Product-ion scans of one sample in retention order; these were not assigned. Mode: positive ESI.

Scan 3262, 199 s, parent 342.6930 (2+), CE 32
{342.693, 100%}
{313.169, 11%}
{290.166, 4%}
{288.202, 3%}
{286.650, 12%}
{286.151, 41%}
{222.656, 6%}
{175.119, 3%}
{166.114, 4%}
{115.087, 4%}
{112.087, 5%}
{86.097, 8%}
{84.044, 15%}
{70.065, 7%}

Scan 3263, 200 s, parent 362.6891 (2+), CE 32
{702.392, 9%}
{571.296, 8%}
{529.273, 6%}
{362.689, 100%}
{354.183, 8%}
{353.684, 13%}
{306.147, 6%}
{297.642, 4%}
{297.142, 15%}
{271.182, 4%}
{175.119, 5%}
{115.087, 7%}
{112.087, 5%}
{70.065, 6%}

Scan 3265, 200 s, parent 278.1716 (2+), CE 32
{278.172, 100%}
{263.649, 13%}
{248.648, 13%}
{225.645, 9%}
{222.131, 10%}
{221.630, 56%}
{209.091, 6%}
{198.627, 9%}
{154.061, 5%}
{115.087, 5%}
{112.087, 13%}
{86.096, 13%}
{84.044, 11%}
{70.065, 21%}

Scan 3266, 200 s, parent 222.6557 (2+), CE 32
{288.203, 4%}
{278.171, 10%}
{227.022, 8%}
{225.043, 100%}
{222.656, 12%}
{209.011, 6%}
{207.032, 25%}
{193.132, 8%}
{166.114, 20%}
{112.087, 5%}
{86.096, 8%}
{84.044, 31%}
{70.065, 10%}
{60.056, 4%}

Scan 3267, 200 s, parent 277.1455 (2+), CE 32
{415.211, 7%}
{414.210, 39%}
{277.145, 58%}
{263.649, 22%}
{263.148, 100%}
{254.635, 8%}
{241.083, 7%}
{233.624, 12%}
{195.076, 7%}
{157.109, 11%}
{115.087, 12%}
{112.087, 55%}
{84.044, 26%}
{70.065, 87%}

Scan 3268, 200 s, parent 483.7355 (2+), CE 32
{723.379, 17%}
{594.336, 20%}
{483.736, 100%}
{431.274, 11%}
{426.219, 7%}
{417.710, 14%}
{244.092, 24%}
{227.066, 11%}
{136.076, 19%}
{133.061, 40%}
{129.102, 11%}
{88.039, 16%}
{84.080, 8%}
{84.044, 10%}

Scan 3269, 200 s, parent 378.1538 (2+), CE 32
{378.155, 55%}
{369.652, 100%}
{369.149, 37%}
{360.646, 27%}
{334.631, 35%}
{327.127, 28%}
{325.626, 54%}
{313.111, 33%}
{305.131, 29%}
{304.106, 30%}
{290.108, 25%}
{239.601, 21%}
{112.087, 88%}
{70.065, 70%}

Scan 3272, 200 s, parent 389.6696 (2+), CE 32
{372.231, 5%}
{371.229, 26%}
{364.650, 7%}
{341.648, 5%}
{260.195, 7%}
{258.145, 11%}
{241.138, 4%}
{240.134, 56%}
{230.617, 6%}
{222.125, 10%}
{130.106, 4%}
{129.102, 100%}
{86.097, 5%}
{84.081, 20%}

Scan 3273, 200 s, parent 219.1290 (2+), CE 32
{288.147, 27%}
{206.981, 72%}
{205.012, 100%}
{188.970, 35%}
{187.109, 34%}
{186.999, 27%}
{146.058, 16%}
{141.000, 16%}
{118.943, 23%}
{117.612, 16%}
{116.070, 24%}
{110.071, 26%}
{86.097, 52%}
{70.065, 43%}

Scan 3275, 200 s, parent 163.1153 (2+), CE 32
{149.961, 23%}
{131.049, 38%}
{129.102, 12%}
{123.946, 36%}
{118.942, 7%}
{105.935, 100%}
{103.054, 38%}
{102.970, 17%}
{90.948, 12%}
{89.940, 9%}
{84.960, 57%}
{72.937, 14%}
{71.929, 15%}
{55.935, 17%}

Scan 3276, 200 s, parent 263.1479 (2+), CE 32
{414.209, 40%}
{233.623, 12%}
{204.096, 41%}
{203.091, 16%}
{160.069, 12%}
{112.087, 44%}
{104.042, 15%}
{103.039, 28%}
{101.060, 16%}
{86.032, 51%}
{85.029, 100%}
{84.044, 16%}
{70.065, 83%}
{60.081, 13%}

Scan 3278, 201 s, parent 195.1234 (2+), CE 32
{328.994, 5%}
{260.195, 6%}
{257.160, 7%}
{243.170, 6%}
{240.134, 19%}
{222.124, 10%}
{197.171, 7%}
{163.115, 10%}
{129.102, 100%}
{102.055, 7%}
{86.097, 66%}
{84.081, 32%}
{84.044, 32%}
{69.070, 9%}

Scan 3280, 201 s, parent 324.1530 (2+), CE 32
{434.205, 15%}
{433.201, 58%}
{415.193, 19%}
{215.100, 17%}
{187.107, 100%}
{142.084, 16%}
{136.076, 15%}
{130.049, 20%}
{127.087, 17%}
{102.055, 16%}
{90.366, 13%}
{88.039, 30%}
{84.045, 21%}
{72.081, 23%}

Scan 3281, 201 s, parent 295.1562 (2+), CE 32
{314.192, 5%}
{295.156, 100%}
{286.646, 16%}
{286.150, 24%}
{277.638, 5%}
{256.627, 13%}
{230.634, 15%}
{175.119, 18%}
{166.113, 22%}
{115.086, 5%}
{112.087, 13%}
{102.055, 13%}
{84.044, 32%}
{70.065, 19%}

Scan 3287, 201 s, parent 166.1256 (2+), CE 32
{131.049, 3%}
{120.081, 100%}
{103.054, 3%}

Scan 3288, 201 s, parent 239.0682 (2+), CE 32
{235.126, 8%}
{225.562, 12%}
{217.059, 17%}
{216.558, 100%}
{203.052, 27%}
{194.046, 31%}
{136.076, 8%}
{129.102, 6%}
{120.081, 52%}
{110.072, 10%}
{107.049, 20%}
{84.081, 10%}
{84.044, 13%}
{70.065, 17%}

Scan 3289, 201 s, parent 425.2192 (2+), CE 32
{679.318, 14%}
{416.212, 14%}
{407.210, 11%}
{171.113, 22%}
{143.118, 100%}
{129.102, 29%}
{110.072, 13%}
{106.050, 25%}
{88.039, 10%}
{86.096, 46%}
{84.081, 15%}
{84.045, 15%}
{74.060, 11%}
{70.065, 9%}

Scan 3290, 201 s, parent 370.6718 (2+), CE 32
{370.672, 100%}
{362.159, 22%}
{361.668, 14%}
{353.155, 10%}
{306.153, 10%}
{305.125, 10%}
{297.151, 13%}
{241.060, 10%}
{240.056, 10%}
{223.047, 41%}
{222.044, 43%}
{205.037, 10%}
{204.033, 11%}
{56.965, 14%}

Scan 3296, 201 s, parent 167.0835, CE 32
{132.053, 4%}
{121.084, 100%}
{120.081, 13%}
{104.058, 2%}

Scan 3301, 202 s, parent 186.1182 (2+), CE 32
{172.992, 12%}
{171.996, 5%}
{168.066, 6%}
{159.985, 4%}
{144.066, 16%}
{138.056, 7%}
{129.102, 26%}
{126.055, 100%}
{124.039, 4%}
{98.060, 6%}
{86.097, 17%}
{84.081, 8%}
{84.045, 38%}
{80.946, 5%}

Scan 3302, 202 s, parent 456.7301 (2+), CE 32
{488.897, 22%}
{309.098, 39%}
{291.101, 33%}
{291.037, 36%}
{210.051, 100%}
{166.085, 25%}
{156.078, 21%}
{141.649, 18%}
{120.081, 99%}
{110.072, 22%}
{84.044, 20%}

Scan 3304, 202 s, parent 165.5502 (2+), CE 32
{131.049, 4%}
{120.081, 100%}
{103.054, 3%}

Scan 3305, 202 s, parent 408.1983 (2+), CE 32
{408.196, 57%}
{363.168, 25%}
{270.110, 24%}
{262.139, 26%}
{261.000, 98%}
{259.996, 63%}
{245.007, 100%}
{244.004, 82%}
{240.135, 30%}
{184.925, 32%}
{129.102, 89%}
{120.081, 32%}
{84.081, 36%}
{84.044, 23%}

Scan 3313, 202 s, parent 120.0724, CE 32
{118.066, 3%}
{103.054, 100%}
{93.070, 26%}
{91.054, 9%}

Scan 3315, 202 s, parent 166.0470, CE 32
{131.049, 3%}
{120.081, 100%}
{103.054, 3%}

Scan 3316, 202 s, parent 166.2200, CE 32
{131.049, 3%}
{120.081, 100%}
{103.054, 3%}

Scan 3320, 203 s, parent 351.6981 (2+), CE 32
{351.698, 100%}
{343.190, 9%}
{342.691, 11%}
{295.157, 39%}
{287.178, 9%}
{286.642, 7%}
{286.148, 10%}
{230.636, 9%}
{222.656, 10%}
{112.087, 7%}
{102.055, 9%}
{86.096, 9%}
{84.045, 20%}
{70.065, 9%}

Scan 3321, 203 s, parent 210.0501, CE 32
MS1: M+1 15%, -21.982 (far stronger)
{210.050, 100%}
{192.050, 1%}
{164.057, 1%}
{117.987, 1%}

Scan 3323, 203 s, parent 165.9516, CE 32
{131.049, 3%}
{120.081, 100%}
{103.054, 3%}

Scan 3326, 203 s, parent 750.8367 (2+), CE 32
{1258.566, 40%}
{750.845, 100%}
{742.322, 48%}
{741.838, 75%}
{630.284, 25%}
{629.787, 58%}
{563.181, 21%}
{445.242, 41%}
{243.109, 35%}
{226.081, 26%}
{210.050, 95%}
{198.087, 29%}
{181.061, 32%}
{129.102, 43%}

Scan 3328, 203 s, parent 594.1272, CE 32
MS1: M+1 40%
{594.128, 13%}
{407.067, 3%}
{210.050, 100%}

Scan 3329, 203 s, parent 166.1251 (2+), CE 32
{131.049, 4%}
{121.084, 7%}
{120.081, 100%}
{103.054, 3%}

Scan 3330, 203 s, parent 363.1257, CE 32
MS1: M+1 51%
{363.126, 100%}
{353.676, 1%}
{302.771, 1%}
{249.870, 1%}
{231.083, 3%}
{215.822, 1%}

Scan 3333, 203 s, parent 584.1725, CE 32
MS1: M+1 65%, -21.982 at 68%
{584.174, 5%}
{397.111, 6%}
{210.050, 100%}

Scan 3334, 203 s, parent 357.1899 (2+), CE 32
{566.299, 11%}
{469.249, 15%}
{357.187, 51%}
{332.191, 12%}
{283.655, 28%}
{235.629, 10%}
{235.128, 70%}
{195.088, 17%}
{147.113, 12%}
{129.103, 13%}
{120.081, 100%}
{110.072, 31%}
{84.081, 28%}
{70.065, 43%}

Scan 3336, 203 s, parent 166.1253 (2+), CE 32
{131.049, 4%}
{120.081, 100%}
{103.054, 2%}

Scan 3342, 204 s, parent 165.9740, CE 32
{131.049, 4%}
{120.081, 100%}
{103.054, 3%}

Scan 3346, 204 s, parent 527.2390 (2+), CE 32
{827.351, 12%}
{826.343, 37%}
{584.240, 12%}
{527.245, 14%}
{228.135, 32%}
{213.098, 29%}
{200.140, 100%}
{183.113, 23%}
{155.118, 18%}
{141.102, 13%}
{110.072, 39%}
{88.039, 34%}
{87.055, 17%}
{86.096, 39%}

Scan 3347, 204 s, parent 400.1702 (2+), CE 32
{501.239, 13%}
{386.220, 9%}
{348.139, 10%}
{141.067, 8%}
{140.034, 13%}
{116.071, 56%}
{113.071, 8%}
{112.088, 10%}
{110.071, 10%}
{98.024, 10%}
{88.039, 18%}
{87.055, 12%}
{86.096, 10%}
{70.065, 100%}

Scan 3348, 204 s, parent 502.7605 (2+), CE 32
{502.760, 100%}
{495.248, 4%}
{494.748, 15%}
{494.247, 39%}
{458.256, 5%}
{445.738, 8%}
{389.195, 4%}
{380.189, 5%}
{171.077, 4%}
{161.092, 6%}
{143.081, 6%}
{116.071, 11%}
{102.055, 4%}
{70.065, 5%}

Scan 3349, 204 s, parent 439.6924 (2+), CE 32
{439.693, 6%}
{391.206, 7%}
{390.703, 22%}
{311.144, 5%}
{310.140, 62%}
{293.113, 28%}
{276.090, 7%}
{148.079, 5%}
{147.076, 98%}
{136.076, 100%}
{130.050, 46%}
{110.071, 18%}
{84.081, 5%}
{84.045, 11%}

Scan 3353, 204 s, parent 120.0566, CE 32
{118.065, 3%}
{103.054, 100%}
{93.070, 27%}
{91.055, 9%}

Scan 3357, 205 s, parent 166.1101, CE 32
{131.050, 3%}
{120.081, 100%}
{103.055, 3%}

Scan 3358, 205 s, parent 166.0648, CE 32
{131.049, 4%}
{120.081, 100%}
{103.054, 3%}

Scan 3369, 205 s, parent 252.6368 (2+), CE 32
{244.129, 13%}
{237.909, 14%}
{235.118, 19%}
{226.119, 22%}
{224.045, 15%}
{156.078, 25%}
{132.103, 24%}
{129.102, 98%}
{120.081, 97%}
{110.071, 15%}
{86.096, 74%}
{84.081, 31%}
{84.044, 100%}
{70.065, 20%}

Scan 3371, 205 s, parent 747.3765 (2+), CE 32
{1147.513, 8%}
{1011.543, 3%}
{747.379, 100%}
{738.381, 5%}
{694.863, 5%}
{638.316, 3%}
{574.272, 8%}
{528.299, 3%}
{347.231, 7%}
{249.101, 3%}
{227.066, 3%}
{210.050, 5%}
{129.103, 15%}
{110.072, 8%}

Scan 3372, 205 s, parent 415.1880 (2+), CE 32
{415.192, 100%}
{262.140, 33%}
{240.135, 30%}
{159.077, 56%}
{141.067, 39%}
{129.103, 88%}
{110.071, 44%}
{102.056, 33%}
{84.081, 53%}
{84.045, 50%}
{70.065, 30%}

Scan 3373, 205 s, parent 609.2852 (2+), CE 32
{670.304, 5%}
{619.312, 5%}
{609.287, 100%}
{590.911, 7%}
{240.136, 5%}
{234.109, 8%}
{210.052, 6%}
{186.124, 8%}
{147.077, 8%}
{130.050, 9%}
{129.102, 41%}
{102.055, 11%}
{84.081, 14%}
{84.045, 6%}

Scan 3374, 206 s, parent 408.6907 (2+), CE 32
{408.693, 85%}
{400.198, 18%}
{373.173, 19%}
{328.113, 24%}
{262.141, 23%}
{240.135, 26%}
{129.102, 100%}
{128.070, 14%}
{110.059, 19%}
{102.055, 14%}
{101.071, 15%}
{84.081, 41%}
{84.045, 38%}
{72.081, 25%}

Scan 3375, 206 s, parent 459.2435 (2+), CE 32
{661.311, 26%}
{459.240, 100%}
{450.731, 25%}
{262.140, 33%}
{240.136, 21%}
{229.082, 55%}
{210.052, 20%}
{185.090, 59%}
{129.103, 78%}
{102.055, 36%}
{101.071, 30%}
{84.081, 41%}
{84.044, 42%}
{72.081, 34%}

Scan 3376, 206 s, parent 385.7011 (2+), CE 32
{385.701, 32%}
{276.677, 16%}
{263.639, 79%}
{176.016, 20%}
{129.103, 26%}
{127.086, 17%}
{120.081, 53%}
{116.071, 29%}
{110.071, 42%}
{86.095, 21%}
{84.081, 30%}
{84.044, 17%}
{70.065, 100%}
{58.065, 27%}

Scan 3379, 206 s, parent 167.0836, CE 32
{132.053, 4%}
{121.084, 100%}
{120.081, 14%}
{104.058, 2%}

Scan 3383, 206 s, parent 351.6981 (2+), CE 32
{351.698, 100%}
{343.187, 10%}
{342.692, 11%}
{295.657, 12%}
{295.156, 43%}
{287.179, 11%}
{286.645, 10%}
{286.150, 9%}
{222.656, 9%}
{166.114, 8%}
{102.055, 10%}
{86.096, 8%}
{84.045, 20%}
{70.065, 9%}

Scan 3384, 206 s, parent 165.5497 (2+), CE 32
{131.050, 4%}
{120.081, 100%}

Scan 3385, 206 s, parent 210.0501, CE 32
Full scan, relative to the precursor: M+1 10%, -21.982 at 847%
{210.050, 100%}
{197.929, 1%}
{192.101, 3%}
{183.911, 3%}
{151.039, 3%}
{149.961, 4%}
{105.936, 2%}

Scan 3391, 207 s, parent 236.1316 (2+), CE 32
{352.197, 34%}
{257.124, 51%}
{251.151, 65%}
{239.114, 41%}
{236.128, 62%}
{223.065, 43%}
{222.976, 39%}
{206.980, 45%}
{204.965, 33%}
{166.061, 36%}
{110.071, 95%}
{84.044, 76%}
{74.060, 100%}
{56.050, 44%}

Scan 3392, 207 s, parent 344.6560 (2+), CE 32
{323.163, 25%}
{322.660, 85%}
{314.151, 27%}
{301.139, 23%}
{258.145, 24%}
{195.088, 27%}
{182.082, 39%}
{165.055, 32%}
{145.061, 23%}
{136.076, 100%}
{132.103, 48%}
{110.072, 77%}
{86.096, 27%}
{70.065, 96%}

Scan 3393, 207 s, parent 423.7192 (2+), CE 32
{502.893, 28%}
{423.720, 100%}
{415.217, 34%}
{414.714, 78%}
{182.081, 35%}
{165.055, 28%}
{159.077, 82%}
{141.066, 31%}
{136.076, 94%}
{124.039, 28%}
{110.072, 98%}
{99.055, 28%}
{88.040, 74%}
{84.045, 98%}

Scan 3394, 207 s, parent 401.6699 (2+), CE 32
{573.262, 26%}
{392.701, 52%}
{374.693, 25%}
{185.057, 23%}
{129.101, 17%}
{116.071, 68%}
{110.071, 26%}
{102.055, 19%}
{87.055, 34%}
{86.096, 31%}
{84.044, 39%}
{72.081, 24%}
{70.065, 100%}
{70.029, 23%}

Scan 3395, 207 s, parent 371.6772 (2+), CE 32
{371.677, 100%}
{314.164, 29%}
{306.133, 13%}
{292.134, 29%}
{265.119, 16%}
{178.051, 12%}
{175.072, 15%}
{132.102, 14%}
{130.051, 12%}
{129.103, 12%}
{110.072, 74%}
{88.039, 30%}
{86.097, 39%}
{70.065, 21%}

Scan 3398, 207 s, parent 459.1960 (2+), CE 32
{661.317, 48%}
{373.176, 25%}
{262.141, 58%}
{257.076, 29%}
{240.135, 32%}
{229.082, 100%}
{213.087, 32%}
{185.092, 77%}
{129.102, 100%}
{102.055, 51%}
{101.071, 24%}
{84.081, 44%}
{84.045, 52%}
{72.081, 44%}

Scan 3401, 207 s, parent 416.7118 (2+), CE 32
{416.713, 100%}
{408.200, 27%}
{407.711, 82%}
{389.690, 33%}
{360.162, 19%}
{273.635, 19%}
{136.075, 23%}
{129.102, 29%}
{110.071, 37%}
{88.040, 22%}
{86.096, 47%}
{84.081, 32%}
{84.044, 74%}
{70.065, 24%}

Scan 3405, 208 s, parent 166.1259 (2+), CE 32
{131.049, 4%}
{121.084, 3%}
{120.081, 100%}

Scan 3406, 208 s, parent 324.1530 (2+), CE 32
{434.212, 13%}
{433.204, 69%}
{416.184, 12%}
{415.193, 13%}
{409.771, 12%}
{259.090, 14%}
{187.108, 100%}
{148.061, 15%}
{127.087, 20%}
{102.055, 20%}
{88.040, 17%}
{84.044, 17%}
{72.081, 44%}
{70.065, 12%}

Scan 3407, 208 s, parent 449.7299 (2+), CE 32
{449.724, 41%}
{328.175, 21%}
{327.670, 100%}
{195.084, 16%}
{187.071, 15%}
{182.083, 13%}
{147.076, 18%}
{136.076, 49%}
{129.103, 36%}
{120.081, 19%}
{110.072, 72%}
{84.081, 35%}
{84.044, 46%}
{70.065, 36%}

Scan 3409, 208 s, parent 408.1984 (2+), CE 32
{408.199, 32%}
{373.172, 22%}
{363.166, 31%}
{327.130, 21%}
{270.109, 23%}
{262.140, 21%}
{242.114, 19%}
{240.134, 28%}
{129.102, 100%}
{128.070, 16%}
{101.071, 16%}
{84.081, 46%}
{84.045, 30%}
{72.081, 15%}

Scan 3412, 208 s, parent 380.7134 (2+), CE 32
{548.268, 31%}
{530.259, 12%}
{419.224, 11%}
{402.198, 9%}
{297.156, 7%}
{234.108, 8%}
{213.160, 27%}
{186.167, 8%}
{186.124, 20%}
{185.165, 92%}
{129.102, 76%}
{86.096, 100%}
{84.081, 18%}
{72.081, 40%}

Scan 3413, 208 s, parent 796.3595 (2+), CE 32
{1153.539, 3%}
{1038.529, 4%}
{796.355, 100%}
{788.355, 3%}
{787.848, 6%}
{787.352, 8%}
{705.820, 4%}
{703.829, 3%}
{703.325, 7%}
{646.319, 4%}
{645.812, 9%}
{253.093, 8%}
{129.103, 3%}
{110.072, 19%}

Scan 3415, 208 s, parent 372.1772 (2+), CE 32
{504.219, 11%}
{372.176, 100%}
{363.663, 9%}
{319.141, 19%}
{267.643, 20%}
{240.134, 12%}
{223.109, 10%}
{182.081, 18%}
{165.055, 12%}
{136.076, 47%}
{129.102, 77%}
{110.071, 82%}
{84.081, 36%}
{84.045, 14%}

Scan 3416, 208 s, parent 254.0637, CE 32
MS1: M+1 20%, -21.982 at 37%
{254.061, 100%}
{236.064, 13%}
{141.016, 14%}
{120.080, 11%}
{92.047, 11%}
{70.065, 13%}

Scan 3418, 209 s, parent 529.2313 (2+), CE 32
{703.339, 22%}
{613.234, 26%}
{532.273, 37%}
{445.242, 73%}
{355.124, 51%}
{261.154, 26%}
{227.066, 35%}
{186.123, 32%}
{181.060, 24%}
{129.102, 100%}
{110.072, 53%}
{101.071, 36%}
{84.081, 34%}
{84.044, 45%}

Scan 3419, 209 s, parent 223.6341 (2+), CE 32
{228.023, 8%}
{227.022, 39%}
{226.044, 100%}
{210.013, 5%}
{209.011, 26%}
{208.033, 18%}
{207.032, 85%}
{73.047, 3%}
{56.263, 3%}
{56.257, 3%}

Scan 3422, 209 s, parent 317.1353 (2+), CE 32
{430.172, 32%}
{308.618, 35%}
{221.104, 31%}
{205.082, 60%}
{147.113, 100%}
{143.118, 54%}
{136.075, 68%}
{130.086, 46%}
{130.050, 88%}
{110.071, 78%}
{100.947, 28%}
{86.096, 57%}
{84.081, 38%}
{84.044, 70%}

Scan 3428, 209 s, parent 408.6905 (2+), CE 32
{475.251, 22%}
{346.210, 33%}
{240.135, 23%}
{213.087, 28%}
{195.077, 21%}
{185.092, 42%}
{147.077, 39%}
{140.071, 60%}
{130.050, 46%}
{129.102, 100%}
{102.055, 75%}
{84.081, 32%}
{84.045, 62%}
{74.060, 22%}

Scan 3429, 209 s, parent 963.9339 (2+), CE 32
{1691.707, 15%}
{1276.586, 34%}
{1024.517, 28%}
{956.415, 16%}
{955.922, 38%}
{955.428, 26%}
{846.373, 16%}
{652.269, 29%}
{352.161, 24%}
{334.151, 23%}
{253.093, 17%}
{237.134, 52%}
{209.140, 100%}
{164.118, 50%}

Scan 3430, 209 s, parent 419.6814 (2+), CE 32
{816.371, 5%}
{670.304, 4%}
{419.681, 100%}
{411.168, 3%}
{346.208, 4%}
{241.083, 4%}
{240.137, 9%}
{213.087, 3%}
{147.076, 7%}
{130.050, 6%}
{129.102, 41%}
{102.055, 13%}
{84.081, 12%}
{84.044, 8%}

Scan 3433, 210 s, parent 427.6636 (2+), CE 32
{427.664, 100%}
{419.154, 24%}
{418.663, 12%}
{405.152, 11%}
{336.049, 11%}
{182.082, 14%}
{165.055, 10%}
{159.077, 30%}
{136.076, 31%}
{110.072, 29%}
{101.071, 11%}
{88.039, 23%}
{84.081, 13%}
{84.044, 44%}

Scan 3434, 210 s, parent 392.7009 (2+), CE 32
{392.705, 100%}
{203.100, 22%}
{185.168, 18%}
{185.056, 20%}
{150.027, 16%}
{149.024, 33%}
{116.071, 53%}
{110.072, 70%}
{87.056, 34%}
{86.096, 65%}
{84.045, 35%}
{74.060, 36%}
{70.065, 58%}
{70.029, 26%}

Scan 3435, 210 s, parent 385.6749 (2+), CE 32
{501.240, 18%}
{355.641, 11%}
{196.059, 11%}
{183.112, 18%}
{175.119, 15%}
{158.093, 23%}
{116.071, 75%}
{113.071, 25%}
{112.087, 16%}
{110.071, 9%}
{102.055, 12%}
{88.040, 13%}
{84.045, 12%}
{70.065, 100%}

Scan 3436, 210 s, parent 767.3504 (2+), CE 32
{1187.456, 4%}
{767.351, 100%}
{758.343, 4%}
{714.828, 3%}
{658.285, 7%}
{621.233, 3%}
{594.245, 4%}
{593.240, 4%}
{355.131, 3%}
{347.232, 3%}
{195.090, 5%}
{167.093, 3%}
{129.102, 22%}
{110.072, 18%}

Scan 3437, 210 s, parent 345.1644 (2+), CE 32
{461.209, 44%}
{336.122, 48%}
{335.621, 57%}
{292.102, 24%}
{289.161, 29%}
{201.124, 100%}
{130.050, 28%}
{129.102, 25%}
{110.072, 22%}
{86.096, 37%}
{84.044, 40%}
{72.081, 28%}
{70.065, 54%}
{60.045, 25%}

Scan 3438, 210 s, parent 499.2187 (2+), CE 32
{770.303, 35%}
{499.225, 15%}
{228.134, 16%}
{209.140, 13%}
{200.140, 81%}
{183.112, 20%}
{156.077, 33%}
{155.119, 14%}
{136.076, 21%}
{110.071, 100%}
{88.039, 37%}
{87.055, 13%}
{86.096, 40%}
{84.044, 26%}

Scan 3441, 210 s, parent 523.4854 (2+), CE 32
{509.978, 11%}
{509.732, 16%}
{505.722, 10%}
{505.475, 10%}
{505.224, 10%}
{502.479, 12%}
{502.230, 16%}
{499.220, 10%}
{237.133, 12%}
{209.140, 19%}
{164.119, 9%}
{136.075, 21%}
{110.071, 100%}
{84.045, 21%}

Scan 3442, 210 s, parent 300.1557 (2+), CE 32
{506.126, 9%}
{302.061, 96%}
{286.028, 19%}
{284.034, 50%}
{283.051, 22%}
{282.052, 100%}
{268.011, 12%}
{266.021, 13%}
{168.077, 52%}
{167.075, 49%}
{166.072, 96%}
{120.081, 44%}
{110.072, 9%}
{84.081, 12%}

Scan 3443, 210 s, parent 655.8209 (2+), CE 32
{914.881, 7%}
{865.829, 10%}
{865.361, 10%}
{657.792, 10%}
{650.597, 12%}
{650.272, 21%}
{649.942, 25%}
{645.939, 7%}
{644.267, 7%}
{599.284, 10%}
{237.135, 17%}
{209.140, 29%}
{164.119, 13%}
{110.072, 100%}

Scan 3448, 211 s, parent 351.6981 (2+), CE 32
{351.698, 100%}
{343.190, 10%}
{342.693, 9%}
{334.154, 8%}
{295.658, 11%}
{295.155, 50%}
{287.177, 8%}
{286.151, 11%}
{166.114, 8%}
{110.072, 16%}
{102.055, 13%}
{86.097, 12%}
{84.044, 30%}
{70.065, 13%}

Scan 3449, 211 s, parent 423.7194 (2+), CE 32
{423.720, 100%}
{415.215, 29%}
{414.716, 97%}
{367.175, 21%}
{358.176, 32%}
{159.076, 48%}
{141.066, 21%}
{136.076, 50%}
{129.102, 23%}
{110.071, 69%}
{88.039, 34%}
{86.097, 26%}
{84.081, 21%}
{84.044, 62%}

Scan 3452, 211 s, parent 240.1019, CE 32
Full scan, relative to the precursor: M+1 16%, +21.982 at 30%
{240.102, 100%}
{60.029, 1%}
{60.021, 1%}

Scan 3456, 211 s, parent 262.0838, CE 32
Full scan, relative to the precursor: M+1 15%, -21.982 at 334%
{262.084, 18%}
{218.094, 100%}

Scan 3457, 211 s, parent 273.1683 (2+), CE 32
{432.246, 22%}
{333.177, 20%}
{315.166, 36%}
{258.901, 9%}
{213.160, 8%}
{204.134, 37%}
{186.124, 7%}
{185.165, 41%}
{147.113, 17%}
{130.086, 15%}
{129.102, 27%}
{86.097, 100%}
{84.081, 22%}
{72.081, 25%}

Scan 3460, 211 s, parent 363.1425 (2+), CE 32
{363.143, 100%}
{355.128, 17%}
{354.629, 67%}
{345.622, 9%}
{340.632, 23%}
{332.622, 6%}
{332.120, 23%}
{331.626, 9%}
{240.134, 6%}
{129.103, 28%}
{102.055, 6%}
{84.081, 12%}
{84.044, 19%}
{72.080, 6%}

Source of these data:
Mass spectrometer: Thermo Q Exactive HF-X Orbitrap
Run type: pooled QC
Sample: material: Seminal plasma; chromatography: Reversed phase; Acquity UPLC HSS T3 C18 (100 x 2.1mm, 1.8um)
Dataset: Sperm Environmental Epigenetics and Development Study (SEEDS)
